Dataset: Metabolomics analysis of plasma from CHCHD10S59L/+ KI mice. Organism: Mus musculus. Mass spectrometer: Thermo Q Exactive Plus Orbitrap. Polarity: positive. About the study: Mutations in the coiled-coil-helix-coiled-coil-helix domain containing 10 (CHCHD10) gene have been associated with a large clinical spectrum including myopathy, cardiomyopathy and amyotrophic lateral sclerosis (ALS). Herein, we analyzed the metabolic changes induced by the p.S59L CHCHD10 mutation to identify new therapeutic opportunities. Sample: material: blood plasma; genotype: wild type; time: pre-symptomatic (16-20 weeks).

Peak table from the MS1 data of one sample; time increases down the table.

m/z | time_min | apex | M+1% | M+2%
548.727 | 6.77 | 5.7e5 | - | -
795.620 | 6.77 | 1.0e6 | - | -
79.991 | 6.77 | 6.1e5 | - | -
629.696 | 6.78 | 5.2e5 | - | -
545.734 | 6.79 | 1.3e6 | - | -
188.069 | 6.80 | 9.4e5 | 11 | -
123.928 | 6.81 | 1.7e6 | - | -
280.819 | 6.81 | 6.1e5 | - | -
122.911 | 6.81 | 1.2e6 | - | -
104.108 | 6.84 | 5.4e5 | - | -
114.893 | 6.84 | 5.3e5 | - | -
123.928 | 6.85 | 1.5e6 | - | -
834.605 | 6.85 | 3.3e6 | 52 | 14
832.590 | 6.85 | 7.1e5 | 56 | -
116.071 | 6.86 | 1.6e6 | - | -
146.082 | 6.87 | 2.6e6 | - | -
376.201 | 6.87 | 9.7e5 | - | -
338.245 | 6.87 | 7.0e5 | 20 | -
114.032 | 6.87 | 2.4e6 | 5 | 9
106.087 | 6.88 | 1.0e6 | - | -
122.939 | 6.89 | 5.9e5 | - | -
809.590 | 6.90 | 1.4e6 | - | -
150.059 | 6.91 | 3.4e6 | - | -
847.547 | 6.91 | 7.5e5 | - | -
106.087 | 6.91 | 1.2e6 | - | -
116.071 | 6.92 | 1.7e6 | - | -
114.032 | 6.92 | 1.9e6 | - | -
123.928 | 6.92 | 1.1e6 | - | -
151.144 | 6.92 | 9.0e5 | - | -
393.894 | 6.93 | 5.5e5 | - | -
133.032 | 6.93 | 1.2e6 | 7 | -
104.054 | 6.93 | 8.8e5 | - | -
83.061 | 6.93 | 7.6e5 | - | -
828.555 | 6.94 | 4.6e5 | 60 | 66
227.969 | 6.94 | 5.5e5 | - | -
309.932 | 6.94 | 5.1e5 | - | -
86.097 | 6.95 | 7.9e5 | - | -
796.587 | 6.95 | 5.4e5 | - | -
804.556 | 6.99 | 6.9e5 | 51 | -
118.087 | 7.01 | 1.5e6 | - | -
83.061 | 7.01 | 6.9e5 | - | -
780.558 | 7.01 | 2.2e6 | 47 | -
122.097 | 7.01 | 1.1e6 | - | -
768.593 | 7.01 | 6.9e5 | 46 | -
851.575 | 7.01 | 5.5e5 | 44 | -
818.513 | 7.01 | 1.1e6 | 55 | -
144.066 | 7.01 | 9.0e5 | - | -
86.097 | 7.02 | 6.2e5 | - | -
88.076 | 7.03 | 8.7e5 | - | -
800.619 | 7.05 | 1.2e6 | 49 | 19
61.041 | 7.05 | 5.0e5 | - | -
86.061 | 7.06 | 5.8e5 | - | -
790.625 | 7.06 | 1.4e6 | - | -
98.985 | 7.07 | 5.2e5 | - | -
125.000 | 7.07 | 7.5e5 | - | -
106.087 | 7.08 | 1.5e6 | 5 | -
258.900 | 7.09 | 1.0e6 | - | -
61.041 | 7.09 | 4.8e5 | - | -
104.108 | 7.09 | 4.8e5 | - | -
98.985 | 7.10 | 8.7e5 | - | -
125.000 | 7.10 | 1.0e6 | - | -
772.624 | 7.10 | 6.5e5 | 54 | -
86.097 | 7.10 | 4.7e5 | - | -
112.076 | 7.11 | 5.6e5 | - | -
773.592 | 7.12 | 1.8e6 | 62 | -
106.087 | 7.12 | 1.3e6 | - | -
810.545 | 7.12 | 9.8e5 | - | -
162.076 | 7.12 | 7.8e5 | 7 | -
381.252 | 7.12 | 7.2e5 | 26 | -
343.297 | 7.12 | 5.1e5 | - | -
772.588 | 7.13 | 3.4e6 | - | -
756.557 | 7.14 | 3.0e6 | 51 | -
794.512 | 7.14 | 9.7e5 | 42 | -
125.000 | 7.14 | 1.1e6 | - | -
811.548 | 7.14 | 4.8e5 | - | -
116.071 | 7.15 | 2.3e6 | 7 | -
179.111 | 7.15 | 1.1e6 | - | -
173.092 | 7.15 | 9.3e5 | - | -
162.076 | 7.15 | 8.8e5 | - | -
86.061 | 7.15 | 5.8e5 | - | -
98.985 | 7.16 | 9.1e5 | - | -
160.097 | 7.17 | 6.0e5 | - | -
149.101 | 7.18 | 8.7e5 | - | -
865.520 | 7.18 | 4.8e5 | 74 | -
125.000 | 7.18 | 1.3e6 | - | -
83.061 | 7.18 | 7.9e5 | - | -
158.082 | 7.18 | 1.4e6 | 9 | -
106.087 | 7.18 | 1.4e6 | - | -
144.066 | 7.18 | 1.3e6 | 9 | 5
98.985 | 7.18 | 1.2e6 | - | -
746.608 | 7.19 | 1.8e6 | 41 | -
864.517 | 7.19 | 9.9e5 | - | -
744.593 | 7.19 | 8.4e5 | 50 | -
820.553 | 7.19 | 8.2e5 | 62 | -
803.602 | 7.19 | 6.1e5 | 42 | -
746.571 | 7.20 | 9.5e5 | 55 | -
83.061 | 7.20 | 9.5e5 | - | -
286.177 | 7.20 | 5.8e5 | 24 | -
822.567 | 7.20 | 5.6e5 | 48 | -
802.597 | 7.21 | 1.3e6 | - | -
